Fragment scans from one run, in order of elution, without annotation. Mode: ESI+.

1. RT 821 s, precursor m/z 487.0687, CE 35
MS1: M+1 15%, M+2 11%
peaks <- data.frame(mz = c(183.789, 245.095, 260.991, 324.997, 357.175, 358.154, 361.198, 373.326, 389.348, 396.221, 397.227, 421.397, 427.007, 439.204, 441.217, 459.020, 468.424, 469.237),
  intensity = c(0.09, 0.62, 0.31, 0.35, 0.10, 0.13, 0.10, 0.20, 0.22, 0.35, 0.28, 0.25, 0.16, 0.27, 1.00, 0.26, 0.41, 0.78))

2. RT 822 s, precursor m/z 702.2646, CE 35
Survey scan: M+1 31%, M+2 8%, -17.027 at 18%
peaks <- data.frame(mz = c(290.089, 360.380, 377.435, 394.263, 435.201, 493.789, 540.232, 570.426, 571.320, 635.366, 684.393),
  intensity = c(0.55, 0.40, 0.60, 0.19, 0.25, 0.49, 1.00, 0.67, 0.56, 0.55, 0.51))

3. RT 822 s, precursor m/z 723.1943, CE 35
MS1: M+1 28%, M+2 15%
peaks <- data.frame(mz = c(232.214, 307.992, 396.972, 514.092, 532.330, 539.291, 541.876, 549.874, 553.185, 561.129, 578.552, 590.374, 592.335, 622.410, 705.533),
  intensity = c(0.46, 0.32, 0.29, 0.30, 0.61, 0.45, 0.28, 0.40, 0.78, 0.08, 0.19, 0.40, 0.19, 1.00, 0.13))

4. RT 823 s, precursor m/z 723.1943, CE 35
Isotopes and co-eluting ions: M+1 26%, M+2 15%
peaks <- data.frame(mz = c(441.338, 460.153, 530.893, 542.117, 619.302, 660.897, 669.487, 705.112),
  intensity = c(0.73, 1.00, 0.23, 0.19, 0.77, 0.79, 0.82, 0.92))

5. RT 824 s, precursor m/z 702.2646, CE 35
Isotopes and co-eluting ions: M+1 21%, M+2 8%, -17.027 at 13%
peaks <- data.frame(mz = c(204.074, 298.022, 492.484, 496.015, 529.408, 570.192, 597.353, 629.714),
  intensity = c(0.19, 0.07, 0.27, 0.16, 0.07, 0.12, 1.00, 0.08))

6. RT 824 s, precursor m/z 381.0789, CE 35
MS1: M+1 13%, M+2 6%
peaks <- data.frame(mz = c(200.959, 202.082, 219.060, 220.061, 264.165, 321.232, 338.369, 346.280, 363.076),
  intensity = c(1.00, 0.10, 0.81, 0.05, 0.04, 0.05, 0.06, 0.03, 0.04))

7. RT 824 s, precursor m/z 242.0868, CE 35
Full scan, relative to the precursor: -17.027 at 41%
peaks <- data.frame(mz = c(188.911, 196.034, 205.947, 206.945, 209.979, 213.999, 223.977, 224.852),
  intensity = c(0.20, 0.04, 0.04, 0.12, 0.04, 0.05, 1.00, 0.23))

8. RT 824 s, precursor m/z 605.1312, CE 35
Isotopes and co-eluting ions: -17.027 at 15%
peaks <- data.frame(mz = c(261.116, 263.005, 277.085, 300.850, 338.039, 396.899, 398.966, 424.205, 425.205, 442.115, 443.173, 457.386, 543.198, 569.305, 572.150, 573.327, 586.582, 587.218),
  intensity = c(0.18, 0.28, 0.17, 0.19, 0.24, 0.18, 0.44, 0.31, 0.37, 0.21, 0.30, 0.23, 0.32, 0.26, 0.14, 0.16, 0.45, 1.00))

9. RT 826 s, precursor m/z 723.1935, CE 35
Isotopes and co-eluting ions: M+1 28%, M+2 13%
peaks <- data.frame(mz = c(359.324, 426.074, 467.537, 522.368, 523.050, 539.198, 561.352, 591.336, 705.109),
  intensity = c(0.42, 0.48, 0.13, 0.28, 0.12, 0.70, 1.00, 0.19, 0.38))

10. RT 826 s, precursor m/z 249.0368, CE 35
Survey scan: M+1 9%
peaks <- data.frame(mz = c(115.157, 116.006, 127.847, 139.170, 172.965, 176.159, 177.167, 203.158, 214.149, 219.094, 230.241, 231.104, 232.069, 234.254),
  intensity = c(0.10, 0.07, 0.04, 0.04, 0.12, 0.04, 0.04, 0.16, 0.08, 0.07, 0.29, 1.00, 0.21, 0.03))

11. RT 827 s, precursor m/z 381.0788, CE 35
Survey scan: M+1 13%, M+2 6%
peaks <- data.frame(mz = c(200.984, 201.950, 219.004, 220.046, 253.037, 364.250),
  intensity = c(1.00, 0.08, 1.00, 0.09, 0.04, 0.06))

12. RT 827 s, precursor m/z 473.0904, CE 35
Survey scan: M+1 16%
peaks <- data.frame(mz = c(245.117, 246.170, 247.170, 359.340, 367.438, 383.228, 394.967, 437.082, 440.996, 454.084, 455.017),
  intensity = c(0.70, 0.67, 0.09, 0.05, 0.05, 0.03, 0.06, 1.00, 0.07, 0.11, 0.56))

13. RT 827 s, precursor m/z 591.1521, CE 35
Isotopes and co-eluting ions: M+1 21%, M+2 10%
peaks <- data.frame(mz = c(399.013, 445.144, 541.220, 554.430, 573.162),
  intensity = c(0.04, 0.03, 0.12, 0.03, 1.00))

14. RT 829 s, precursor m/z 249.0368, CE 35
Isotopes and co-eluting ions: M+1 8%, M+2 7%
peaks <- data.frame(mz = c(100.855, 101.872, 115.009, 130.001, 133.168, 158.930, 159.999, 173.077, 174.919, 181.185, 203.200, 213.038, 214.129, 220.079, 228.090, 230.013, 231.113, 232.248),
  intensity = c(0.21, 0.04, 0.03, 0.04, 0.04, 0.05, 0.04, 0.50, 0.22, 0.07, 0.05, 0.04, 0.05, 0.08, 0.20, 0.12, 1.00, 0.17))

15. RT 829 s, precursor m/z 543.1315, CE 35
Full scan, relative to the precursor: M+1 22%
peaks <- data.frame(mz = c(363.144, 381.062),
  intensity = c(0.04, 1.00))

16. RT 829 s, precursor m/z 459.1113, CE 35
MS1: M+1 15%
peaks <- data.frame(mz = c(245.089, 358.309, 380.922, 423.039, 441.031),
  intensity = c(1.00, 0.08, 0.07, 0.40, 0.67))

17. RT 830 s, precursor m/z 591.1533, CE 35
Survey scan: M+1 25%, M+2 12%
peaks <- data.frame(mz = c(244.989, 251.892, 305.181, 337.891, 338.794, 381.049, 392.434, 399.110, 401.190, 406.355, 420.487, 459.332, 509.691, 541.310, 572.486, 573.272),
  intensity = c(0.03, 0.04, 0.05, 0.05, 0.04, 0.09, 0.03, 0.08, 0.04, 0.03, 0.03, 0.06, 0.07, 0.18, 0.27, 1.00))

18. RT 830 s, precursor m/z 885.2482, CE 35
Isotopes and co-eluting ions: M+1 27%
peaks <- data.frame(mz = c(377.208, 379.000, 390.464, 407.363, 529.217, 539.226, 635.469, 675.164, 681.346, 739.203, 825.478),
  intensity = c(0.38, 0.60, 0.67, 0.20, 0.47, 0.59, 0.41, 0.71, 0.50, 1.00, 0.39))

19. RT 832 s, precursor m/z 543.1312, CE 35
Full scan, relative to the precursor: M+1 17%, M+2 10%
peaks <- data.frame(mz = c(363.121, 381.123),
  intensity = c(0.03, 1.00))

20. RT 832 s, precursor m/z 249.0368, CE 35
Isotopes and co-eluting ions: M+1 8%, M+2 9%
peaks <- data.frame(mz = c(98.131, 102.002, 115.113, 120.162, 127.138, 145.124, 147.903, 151.162, 151.984, 163.039, 170.008, 188.107, 190.930, 203.050, 213.114, 230.090, 231.151, 232.135),
  intensity = c(0.03, 0.14, 0.03, 0.26, 0.05, 0.11, 0.06, 0.05, 0.03, 0.08, 0.06, 0.04, 0.04, 0.18, 0.06, 0.16, 1.00, 0.23))

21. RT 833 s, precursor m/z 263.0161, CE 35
peaks <- data.frame(mz = c(131.089, 133.933, 147.096, 149.122, 165.155, 184.952, 200.078, 208.883, 216.140, 217.078, 227.269, 235.244, 244.094, 245.050, 246.055),
  intensity = c(0.03, 0.04, 0.11, 0.04, 0.04, 0.06, 0.03, 0.07, 0.07, 0.05, 0.07, 0.05, 0.12, 1.00, 0.23))

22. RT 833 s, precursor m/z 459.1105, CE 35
peaks <- data.frame(mz = c(245.089, 328.250, 358.268, 423.071, 440.660, 441.280),
  intensity = c(1.00, 0.03, 0.05, 0.06, 0.04, 0.10))

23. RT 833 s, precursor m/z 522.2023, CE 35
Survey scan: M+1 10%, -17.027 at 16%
peaks <- data.frame(mz = c(259.802, 271.228, 304.850, 307.679, 312.253, 324.839, 359.861, 369.998, 389.096, 407.925, 424.189, 426.446, 456.868, 459.924, 468.239, 476.527, 486.540, 504.263),
  intensity = c(0.09, 0.18, 0.14, 0.13, 0.09, 0.09, 0.27, 0.13, 0.20, 0.14, 0.26, 0.20, 0.10, 0.10, 0.12, 0.13, 0.31, 1.00))

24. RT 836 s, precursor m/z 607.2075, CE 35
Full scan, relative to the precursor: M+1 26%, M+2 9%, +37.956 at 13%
peaks <- data.frame(mz = c(233.022, 312.799, 350.990, 444.348, 445.163, 460.142, 474.141, 494.396, 515.234, 516.135, 516.949, 540.346, 553.554, 563.204, 570.263, 588.358, 589.153, 590.403),
  intensity = c(0.18, 0.14, 0.15, 0.36, 0.34, 1.00, 0.28, 0.13, 0.17, 0.14, 0.14, 0.28, 0.16, 0.28, 0.26, 0.59, 0.20, 0.20))

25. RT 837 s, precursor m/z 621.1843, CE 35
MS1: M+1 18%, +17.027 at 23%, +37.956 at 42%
peaks <- data.frame(mz = c(228.208, 262.885, 263.950, 353.184, 356.380, 383.069, 389.358, 434.311, 458.675, 459.336, 470.377, 488.285, 489.343, 506.530, 559.245, 577.580, 585.713, 602.491),
  intensity = c(0.22, 0.13, 0.13, 1.00, 0.20, 0.26, 0.24, 0.13, 0.23, 0.14, 0.17, 0.49, 0.18, 0.64, 0.12, 0.15, 0.15, 0.40))

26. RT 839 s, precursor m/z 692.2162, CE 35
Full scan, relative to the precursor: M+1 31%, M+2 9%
peaks <- data.frame(mz = c(424.312, 472.654, 489.521, 491.357, 527.032, 530.573, 531.464, 559.196, 560.338, 673.504, 674.662),
  intensity = c(0.33, 0.41, 0.90, 0.44, 1.00, 0.57, 0.76, 0.54, 0.76, 0.43, 0.69))

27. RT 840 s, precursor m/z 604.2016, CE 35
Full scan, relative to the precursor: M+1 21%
peaks <- data.frame(mz = c(227.225, 291.962, 356.215, 376.310, 377.277, 382.210, 410.253, 436.147, 471.375, 488.503, 489.935, 514.069, 560.406, 567.318, 571.459, 585.258, 586.349, 587.263),
  intensity = c(0.26, 0.19, 0.26, 0.28, 0.35, 0.20, 0.27, 0.16, 0.28, 0.18, 0.24, 0.30, 0.27, 0.38, 0.47, 1.00, 0.45, 0.34))

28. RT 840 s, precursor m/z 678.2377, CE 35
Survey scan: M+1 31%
peaks <- data.frame(mz = c(257.206, 286.290, 363.349, 388.099, 415.327, 439.320, 453.123, 499.127, 514.109, 545.187, 546.525, 563.348, 642.371, 659.552, 661.663, 668.874),
  intensity = c(0.17, 0.25, 0.90, 0.28, 0.39, 0.17, 0.28, 0.80, 0.26, 0.52, 0.83, 0.34, 0.34, 0.54, 0.63, 1.00))

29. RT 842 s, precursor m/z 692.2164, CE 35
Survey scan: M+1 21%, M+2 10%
peaks <- data.frame(mz = c(214.089, 231.134, 239.728, 305.719, 358.315, 378.209, 414.139, 440.192, 488.685, 491.374, 494.305, 522.666, 537.073, 563.547, 578.107, 616.378, 673.545, 674.359),
  intensity = c(0.14, 0.17, 0.23, 0.14, 0.39, 0.15, 0.52, 0.19, 0.68, 0.46, 0.45, 0.29, 0.46, 0.17, 0.14, 0.54, 0.70, 1.00))

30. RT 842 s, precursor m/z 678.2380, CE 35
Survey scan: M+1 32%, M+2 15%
peaks <- data.frame(mz = c(253.078, 293.118, 312.339, 352.232, 356.017, 424.429, 428.241, 454.687, 473.053, 485.428, 509.430, 546.335, 579.467, 589.833, 591.461, 593.414, 634.363, 660.290),
  intensity = c(0.24, 0.15, 0.12, 0.17, 0.16, 0.12, 0.32, 0.52, 0.13, 0.17, 0.37, 0.15, 0.15, 0.14, 0.21, 0.19, 0.75, 1.00))

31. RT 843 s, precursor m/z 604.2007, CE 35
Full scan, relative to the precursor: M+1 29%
peaks <- data.frame(mz = c(330.081, 345.189, 358.224, 377.221, 410.170, 439.176, 457.287, 471.970, 474.275, 489.231, 490.358, 506.267, 559.525, 561.559, 571.770, 585.274, 586.290, 587.466),
  intensity = c(0.17, 0.24, 0.16, 0.30, 0.19, 0.19, 0.18, 0.29, 0.23, 0.27, 0.65, 0.22, 0.17, 0.26, 0.48, 0.37, 1.00, 0.17))

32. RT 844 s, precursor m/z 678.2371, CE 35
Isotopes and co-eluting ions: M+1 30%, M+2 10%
peaks <- data.frame(mz = c(293.200, 294.308, 304.180, 325.325, 398.011, 422.418, 448.388, 451.013, 457.300, 476.073, 516.288, 546.461, 558.317, 571.593, 624.549, 648.665, 659.913, 660.609),
  intensity = c(0.52, 0.69, 0.32, 0.59, 0.34, 0.53, 0.45, 0.80, 0.33, 0.52, 0.82, 0.33, 0.42, 0.84, 0.32, 0.50, 1.00, 0.44))

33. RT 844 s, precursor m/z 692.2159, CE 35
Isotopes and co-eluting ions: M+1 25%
peaks <- data.frame(mz = c(320.818, 346.105, 359.431, 374.139, 426.453, 457.483, 467.895, 482.004, 484.081, 491.442, 514.987, 546.428, 559.742, 628.373, 658.925, 665.603, 673.791, 674.427),
  intensity = c(0.36, 0.20, 0.66, 0.24, 0.21, 0.34, 0.23, 0.21, 0.31, 1.00, 0.19, 0.30, 0.60, 0.18, 0.18, 0.38, 0.71, 0.21))

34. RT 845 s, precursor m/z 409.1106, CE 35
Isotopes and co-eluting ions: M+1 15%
peaks <- data.frame(mz = c(130.097, 199.049, 231.098, 246.136, 261.129, 262.017, 279.033, 280.174, 307.240, 334.102, 345.305, 346.425, 357.682, 373.063, 390.110, 391.171, 399.690, 400.354),
  intensity = c(0.08, 0.10, 0.96, 0.19, 1.00, 0.09, 0.20, 0.42, 0.24, 0.29, 0.10, 0.07, 0.08, 0.22, 0.15, 0.77, 0.19, 0.07))

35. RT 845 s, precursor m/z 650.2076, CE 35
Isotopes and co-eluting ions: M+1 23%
peaks <- data.frame(mz = c(253.118, 300.006, 305.192, 307.997, 322.952, 325.004, 352.073, 353.906, 384.244, 447.325, 502.960, 514.294, 515.298, 521.333, 605.264, 613.349, 631.244, 632.191),
  intensity = c(0.30, 0.37, 0.66, 0.36, 0.33, 0.37, 0.32, 0.31, 0.35, 0.52, 0.32, 0.83, 0.38, 0.39, 0.68, 0.50, 1.00, 1.00))

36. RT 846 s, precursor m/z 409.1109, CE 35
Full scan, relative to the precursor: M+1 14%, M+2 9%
peaks <- data.frame(mz = c(130.048, 231.150, 232.161, 246.019, 247.177, 261.118, 274.085, 278.968, 280.097, 295.854, 296.739, 307.189, 329.153, 333.275, 334.116, 363.770, 389.972, 390.986),
  intensity = c(0.16, 0.55, 0.14, 0.43, 0.21, 0.84, 0.13, 0.24, 0.48, 0.15, 0.14, 1.00, 0.16, 0.17, 0.45, 0.16, 0.27, 0.79))

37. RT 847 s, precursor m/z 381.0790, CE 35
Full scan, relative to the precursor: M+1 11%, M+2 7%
peaks <- data.frame(mz = c(201.002, 218.204, 219.058, 247.033, 251.126, 252.099, 259.168, 259.841, 278.781, 291.074, 293.014, 314.344, 319.127, 334.184, 335.407, 344.978, 362.354, 363.197),
  intensity = c(1.00, 0.22, 0.95, 0.14, 0.52, 0.12, 0.45, 0.12, 0.19, 0.46, 0.60, 0.12, 0.54, 0.11, 0.20, 0.13, 0.28, 0.44))

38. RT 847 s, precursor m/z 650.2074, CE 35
peaks <- data.frame(mz = c(298.118, 308.309, 325.049, 351.246, 361.069, 439.055, 470.276, 474.199, 479.748, 514.232, 515.269, 574.088, 578.430, 606.178, 613.225, 631.219, 632.348, 633.167),
  intensity = c(0.18, 1.00, 0.21, 0.56, 0.16, 0.18, 0.37, 0.15, 0.23, 0.30, 0.39, 0.27, 0.21, 0.18, 0.27, 0.49, 0.21, 0.34))

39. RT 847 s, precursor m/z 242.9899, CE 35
peaks <- data.frame(mz = c(70.014, 129.935, 140.170, 142.117, 145.087, 156.942, 169.202, 177.055, 196.181, 197.176, 199.158, 201.122, 214.154, 224.861, 226.041, 231.286, 233.981, 241.173),
  intensity = c(0.11, 0.16, 0.11, 0.07, 0.07, 0.11, 0.20, 0.07, 0.58, 0.58, 0.08, 0.09, 0.08, 1.00, 0.48, 0.19, 0.34, 0.11))

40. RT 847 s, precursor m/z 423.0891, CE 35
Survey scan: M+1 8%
peaks <- data.frame(mz = c(214.762, 246.988, 259.931, 261.041, 329.921, 348.108, 349.686, 358.654, 363.085, 376.987, 379.287, 385.668, 404.227, 405.206, 413.956),
  intensity = c(0.03, 1.00, 0.03, 0.05, 0.03, 0.06, 0.05, 0.31, 0.04, 0.06, 0.04, 0.13, 0.07, 0.13, 0.06))

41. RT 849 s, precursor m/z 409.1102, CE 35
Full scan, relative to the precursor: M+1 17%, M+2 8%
peaks <- data.frame(mz = c(129.994, 199.897, 235.064, 240.760, 247.050, 260.955, 280.169, 307.156, 317.129, 319.205, 321.110, 322.941, 328.074, 334.303, 342.312, 349.159, 364.088, 391.190),
  intensity = c(0.20, 0.18, 0.22, 0.16, 0.28, 0.25, 0.54, 0.90, 0.34, 0.16, 0.18, 0.17, 0.26, 0.36, 0.22, 0.34, 0.19, 1.00))

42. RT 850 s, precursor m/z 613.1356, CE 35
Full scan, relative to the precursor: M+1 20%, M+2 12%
peaks <- data.frame(mz = c(242.935, 355.132, 409.170, 466.214, 484.181, 595.204),
  intensity = c(0.04, 0.76, 0.27, 0.09, 1.00, 0.27))

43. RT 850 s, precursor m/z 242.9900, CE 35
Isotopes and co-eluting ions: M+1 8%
peaks <- data.frame(mz = c(95.896, 97.038, 114.086, 129.121, 151.082, 164.971, 169.067, 177.889, 194.066, 196.043, 197.125, 198.157, 199.128, 200.228, 209.040, 224.266, 225.135, 226.028),
  intensity = c(0.07, 0.06, 0.22, 0.09, 0.10, 0.08, 0.14, 0.20, 0.31, 0.39, 0.66, 0.07, 0.32, 0.18, 0.22, 0.19, 0.78, 1.00))

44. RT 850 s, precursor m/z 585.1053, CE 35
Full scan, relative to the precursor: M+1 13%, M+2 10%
peaks <- data.frame(mz = c(233.101, 343.099, 353.167, 358.277, 362.925, 381.141, 402.178, 405.190, 409.001, 423.048, 439.269, 455.554, 456.266, 505.165, 510.146, 548.166, 566.664, 567.368),
  intensity = c(0.05, 0.06, 0.05, 0.12, 0.09, 1.00, 0.04, 0.06, 0.33, 0.23, 0.05, 0.10, 0.84, 0.06, 0.05, 0.05, 0.20, 0.17))

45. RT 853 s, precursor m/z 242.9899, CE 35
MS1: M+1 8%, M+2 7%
peaks <- data.frame(mz = c(114.065, 129.027, 168.020, 169.102, 177.055, 187.135, 196.142, 197.227, 198.973, 224.271, 225.237, 226.050),
  intensity = c(0.29, 0.10, 0.11, 0.21, 0.37, 0.14, 1.00, 0.94, 0.08, 0.22, 0.90, 0.32))

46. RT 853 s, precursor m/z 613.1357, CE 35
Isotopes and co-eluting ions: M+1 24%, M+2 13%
peaks <- data.frame(mz = c(355.112, 409.148, 423.224, 465.965, 484.238, 521.230, 595.371),
  intensity = c(0.77, 0.23, 0.03, 0.04, 1.00, 0.03, 0.17))

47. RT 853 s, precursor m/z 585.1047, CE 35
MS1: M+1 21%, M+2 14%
peaks <- data.frame(mz = c(233.135, 333.004, 339.318, 381.151, 395.174, 405.201, 409.353, 423.091, 451.061, 456.180, 483.075, 493.163, 510.251, 540.361, 541.273, 566.303, 567.170),
  intensity = c(0.07, 0.08, 0.04, 1.00, 0.04, 0.04, 0.08, 0.19, 0.04, 0.54, 0.03, 0.14, 0.03, 0.06, 0.06, 0.06, 0.15))

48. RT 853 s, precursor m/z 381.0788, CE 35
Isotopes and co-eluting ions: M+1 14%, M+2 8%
peaks <- data.frame(mz = c(201.031, 209.975, 216.046, 219.054, 233.008, 247.077, 251.141, 252.224, 259.160, 278.740, 290.901, 293.149, 308.157, 319.074, 334.303, 362.341, 363.067, 372.010),
  intensity = c(0.86, 0.17, 0.08, 1.00, 0.16, 0.14, 0.91, 0.12, 0.31, 0.18, 0.33, 0.75, 0.06, 0.39, 0.06, 0.07, 0.65, 0.16))

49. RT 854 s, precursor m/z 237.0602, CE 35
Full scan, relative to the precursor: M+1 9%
peaks <- data.frame(mz = c(112.965, 190.971, 192.962, 204.233, 204.897, 207.106, 219.098),
  intensity = c(0.03, 0.08, 0.04, 0.32, 1.00, 0.05, 0.04))

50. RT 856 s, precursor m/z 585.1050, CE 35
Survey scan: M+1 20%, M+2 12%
peaks <- data.frame(mz = c(233.165, 243.000, 358.322, 375.292, 381.077, 404.961, 409.225, 410.789, 423.090, 451.238, 456.139, 493.080, 511.383, 523.256, 549.215, 566.214, 566.971),
  intensity = c(0.03, 0.05, 0.03, 0.04, 1.00, 0.03, 0.05, 0.03, 0.11, 0.04, 0.35, 0.07, 0.03, 0.03, 0.04, 0.04, 0.17))

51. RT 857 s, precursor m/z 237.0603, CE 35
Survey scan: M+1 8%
peaks <- data.frame(mz = c(112.908, 186.222, 186.839, 190.936, 193.020, 204.027, 204.841, 219.093),
  intensity = c(0.04, 0.11, 0.32, 0.07, 0.05, 0.29, 1.00, 0.10))

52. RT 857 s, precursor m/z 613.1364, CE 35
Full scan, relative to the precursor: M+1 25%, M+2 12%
peaks <- data.frame(mz = c(242.881, 355.133, 409.176, 466.064, 484.267, 515.225, 594.442, 595.477),
  intensity = c(0.04, 0.75, 0.56, 0.09, 1.00, 0.04, 0.05, 0.21))

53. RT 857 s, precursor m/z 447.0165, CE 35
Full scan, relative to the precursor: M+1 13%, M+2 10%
peaks <- data.frame(mz = c(152.069, 153.029, 243.033, 249.111, 312.896, 314.072, 355.139, 429.192),
  intensity = c(0.11, 0.03, 1.00, 0.03, 0.07, 0.12, 0.11, 0.07))

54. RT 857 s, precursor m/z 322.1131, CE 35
peaks <- data.frame(mz = c(118.045, 277.953, 304.040),
  intensity = c(1.00, 0.65, 0.05))

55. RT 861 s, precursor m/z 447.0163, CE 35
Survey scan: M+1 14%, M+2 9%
peaks <- data.frame(mz = c(152.063, 153.090, 243.010, 249.086, 284.164, 313.195, 314.326, 331.282, 355.182, 393.063, 400.886, 411.279, 428.087, 429.154),
  intensity = c(0.17, 0.03, 1.00, 0.04, 0.05, 0.08, 0.17, 0.03, 0.21, 0.04, 0.03, 0.03, 0.07, 0.19))

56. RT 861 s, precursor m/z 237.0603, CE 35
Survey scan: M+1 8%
peaks <- data.frame(mz = c(113.046, 159.065, 165.996, 166.994, 181.153, 186.808, 191.076, 193.155, 195.140, 204.090, 204.883, 207.061, 209.026, 219.037, 220.208, 228.075),
  intensity = c(0.06, 0.04, 0.04, 0.08, 0.08, 0.46, 0.36, 0.27, 0.08, 0.25, 1.00, 0.06, 0.10, 0.36, 0.05, 0.05))

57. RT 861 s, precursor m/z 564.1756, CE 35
peaks <- data.frame(mz = c(249.247, 340.999, 359.313, 360.081, 360.985, 388.476, 417.043, 429.428, 430.081, 432.172, 448.219, 452.307, 453.166, 466.113, 474.399, 505.721, 527.352, 542.012),
  intensity = c(0.11, 0.07, 0.06, 0.10, 0.07, 0.09, 0.08, 0.08, 0.06, 0.08, 0.13, 0.25, 1.00, 0.12, 0.11, 0.06, 0.06, 0.09))

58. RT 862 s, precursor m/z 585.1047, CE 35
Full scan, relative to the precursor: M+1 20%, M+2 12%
peaks <- data.frame(mz = c(260.987, 331.962, 381.191, 382.230, 387.306, 405.106, 410.298, 423.083, 451.312, 455.135, 456.199, 457.157, 481.486, 488.241, 493.199, 549.299, 567.225, 568.284),
  intensity = c(0.10, 0.09, 1.00, 0.27, 0.11, 0.17, 0.10, 0.37, 0.18, 0.14, 0.61, 0.09, 0.13, 0.10, 0.20, 0.10, 0.46, 0.15))

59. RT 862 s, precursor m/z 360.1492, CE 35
peaks <- data.frame(mz = c(127.129, 162.859, 180.001, 196.004, 198.110, 258.713, 270.222, 289.002, 293.046, 306.264, 306.910, 324.087, 324.915, 342.194, 342.880),
  intensity = c(0.05, 0.07, 0.05, 0.03, 0.06, 0.04, 0.04, 0.16, 0.10, 0.05, 0.11, 0.11, 1.00, 0.22, 0.62))

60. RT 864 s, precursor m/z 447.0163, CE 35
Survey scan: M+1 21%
peaks <- data.frame(mz = c(152.076, 152.981, 243.031, 248.828, 263.096, 284.112, 312.949, 314.205, 315.084, 331.031, 335.398, 342.105, 355.101, 385.262, 401.123, 411.173, 428.124, 429.192),
  intensity = c(0.22, 0.04, 1.00, 0.04, 0.04, 0.05, 0.12, 0.21, 0.08, 0.03, 0.04, 0.05, 0.16, 0.04, 0.04, 0.03, 0.16, 0.25))

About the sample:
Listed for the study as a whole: Petroselinum crispum, blank sample
Acquired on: LTQ-FT (Thermo Fisher Scientific)
Run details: treatment: cultivation shelf grown; organism: Petroselinum crispum; cultivar: Paramount; tissue: shoot
Project: LC-MS analysis of parsley
